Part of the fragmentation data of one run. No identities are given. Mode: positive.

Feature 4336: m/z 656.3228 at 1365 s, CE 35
```
[460.3154, 409]
[461.3118, 583]
[462.2614, 252]
[552.3864, 790]
[553.3787, 329]
[557.5303, 257]
[558.3616, 999]
[559.4650, 457]
[639.2797, 263]
[640.3821, 284]
```

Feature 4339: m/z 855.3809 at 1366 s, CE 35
```
[354.1894, 505]
[465.3503, 38]
[483.2079, 43]
[577.2653, 30]
[580.4498, 63]
[594.2623, 661]
[595.2749, 47]
[597.3685, 999]
[612.3557, 838]
[837.2833, 298]
```

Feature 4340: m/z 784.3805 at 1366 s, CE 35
```
[551.3779, 556]
[552.3168, 216]
[588.4011, 932]
[589.3495, 370]
[620.3757, 230]
[638.3607, 461]
[685.4291, 999]
[686.4216, 574]
[766.4990, 346]
[767.4605, 395]
```

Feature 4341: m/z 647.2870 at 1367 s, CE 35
```
[190.0936, 75]
[301.2465, 125]
[319.2740, 642]
[329.1653, 85]
[444.1605, 61]
[462.2240, 999]
[540.0345, 72]
[612.2514, 36]
[628.6212, 103]
[629.4549, 177]
```

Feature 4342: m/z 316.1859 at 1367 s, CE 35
```
[169.0262, 162]
[185.1429, 51]
[196.9739, 646]
[201.0469, 57]
[213.0842, 247]
[217.0349, 644]
[229.1728, 139]
[298.2227, 999]
[299.2408, 95]
[306.7128, 232]
```

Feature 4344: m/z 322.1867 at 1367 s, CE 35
```
[157.0081, 101]
[158.0216, 59]
[175.0899, 187]
[190.0910, 126]
[262.2054, 82]
[263.2321, 191]
[287.1987, 87]
[288.2556, 41]
[304.2503, 226]
[305.1752, 999]
```

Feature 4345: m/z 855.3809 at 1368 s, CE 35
```
[354.1819, 555]
[483.1973, 48]
[580.4418, 55]
[594.2299, 704]
[595.3223, 50]
[597.3093, 999]
[612.3882, 862]
[836.6867, 47]
[837.3583, 303]
[838.4608, 44]
```

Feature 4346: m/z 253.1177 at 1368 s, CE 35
```
[119.9756, 972]
[206.1146, 49]
[207.1780, 23]
[235.0511, 999]
[235.9673, 35]
[243.8277, 67]
```

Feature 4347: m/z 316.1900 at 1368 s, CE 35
```
[169.0798, 103]
[196.9793, 592]
[211.0835, 52]
[213.0365, 89]
[217.0885, 461]
[229.1171, 90]
[298.1898, 999]
[299.1668, 108]
[306.6671, 122]
[307.3647, 76]
```

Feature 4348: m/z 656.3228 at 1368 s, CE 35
```
[460.3859, 190]
[461.3176, 415]
[462.3845, 416]
[551.4106, 118]
[552.4461, 449]
[553.4640, 676]
[558.3286, 598]
[559.3679, 999]
[639.4097, 115]
[640.3988, 419]
```

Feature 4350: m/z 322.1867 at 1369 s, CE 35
```
[156.9854, 90]
[158.0795, 58]
[175.1172, 196]
[190.0840, 152]
[262.1635, 68]
[263.1263, 179]
[287.1825, 85]
[288.2744, 31]
[304.3332, 303]
[305.2239, 999]
```

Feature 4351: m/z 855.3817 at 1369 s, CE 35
```
[354.2341, 400]
[372.2421, 46]
[483.2858, 46]
[580.4125, 75]
[594.2759, 609]
[595.4236, 51]
[597.4127, 999]
[612.3626, 739]
[709.4315, 32]
[837.2809, 368]
```

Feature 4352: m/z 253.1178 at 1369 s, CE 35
```
[119.9637, 869]
[206.1998, 21]
[235.0938, 999]
[236.1556, 23]
```

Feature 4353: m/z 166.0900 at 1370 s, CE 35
```
[119.9524, 999]
[148.9530, 93]
```

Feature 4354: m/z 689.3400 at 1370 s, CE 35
```
[242.1231, 166]
[315.2224, 148]
[357.1292, 126]
[446.2869, 859]
[525.4024, 140]
[560.7211, 140]
[574.1916, 662]
[670.5355, 313]
[671.4468, 999]
[672.3760, 633]
```

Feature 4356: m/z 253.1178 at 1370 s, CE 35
```
[119.9576, 914]
[235.0544, 999]
[236.1408, 38]
```

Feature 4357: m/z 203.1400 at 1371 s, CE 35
```
[86.0463, 41]
[131.9624, 999]
[156.9719, 513]
[184.9960, 537]
```

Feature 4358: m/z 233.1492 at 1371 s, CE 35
```
[132.0248, 132]
[187.1123, 415]
[215.0719, 999]
```

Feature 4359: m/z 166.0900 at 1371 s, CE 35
```
[119.9520, 999]
[148.9524, 88]
```

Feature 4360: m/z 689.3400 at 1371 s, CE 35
```
[242.1803, 226]
[333.1029, 127]
[357.2861, 165]
[411.2351, 152]
[446.2789, 963]
[561.2584, 288]
[574.3349, 640]
[670.4701, 296]
[671.4278, 999]
[672.3773, 598]
```

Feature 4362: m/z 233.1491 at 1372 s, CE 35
```
[73.9765, 47]
[132.0609, 131]
[187.0724, 453]
[215.0600, 999]
```

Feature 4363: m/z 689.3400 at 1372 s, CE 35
```
[242.1708, 206]
[333.1886, 147]
[428.1642, 165]
[446.3231, 821]
[542.3786, 164]
[561.1347, 231]
[574.2260, 739]
[670.4028, 140]
[671.4525, 999]
[672.4017, 535]
```

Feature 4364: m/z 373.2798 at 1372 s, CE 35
```
[129.0901, 202]
[130.0615, 272]
[147.0619, 999]
[199.1078, 238]
[227.0178, 406]
[259.7602, 114]
[338.2627, 202]
[355.2678, 348]
[363.8004, 215]
[364.6867, 167]
```

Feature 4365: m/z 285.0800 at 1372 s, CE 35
```
[152.9239, 999]
[228.1190, 23]
[240.9257, 28]
[257.0616, 53]
[263.3037, 42]
[267.0728, 38]
[268.2231, 42]
[270.3078, 24]
[273.1373, 23]
[276.1650, 59]
```

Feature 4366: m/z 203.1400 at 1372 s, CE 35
```
[86.0408, 36]
[132.0408, 999]
[157.0699, 545]
[184.9714, 565]
```

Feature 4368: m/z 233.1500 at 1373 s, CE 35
```
[74.0094, 49]
[132.0704, 123]
[187.0841, 455]
[215.1183, 999]
```

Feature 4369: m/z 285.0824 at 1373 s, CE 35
```
[153.0146, 999]
[171.0772, 36]
[228.2837, 31]
[247.0765, 32]
[253.1922, 33]
[257.1137, 42]
[262.8464, 50]
[266.8009, 60]
[268.2438, 42]
[275.7955, 76]
```

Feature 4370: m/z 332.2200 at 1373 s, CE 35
```
[185.0302, 227]
[212.8320, 365]
[227.1108, 465]
[243.0693, 282]
[261.3049, 242]
[284.2723, 196]
[296.2123, 199]
[313.3582, 214]
[314.2517, 999]
[315.2513, 218]
```

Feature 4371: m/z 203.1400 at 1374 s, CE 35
```
[85.9730, 43]
[132.0259, 999]
[157.0018, 468]
[184.9698, 473]
```

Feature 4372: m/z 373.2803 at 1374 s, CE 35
```
[128.9745, 199]
[130.0731, 175]
[146.9899, 999]
[199.1736, 146]
[227.0813, 254]
[242.2682, 74]
[254.0826, 54]
[260.1870, 367]
[338.3195, 229]
[355.1709, 199]
```

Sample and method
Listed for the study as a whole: food metagenome, blank sample
Instrument: LTQ-FT (Thermo Fisher Scientific)
Sample: organism: food metagenome; food: Natto
Title: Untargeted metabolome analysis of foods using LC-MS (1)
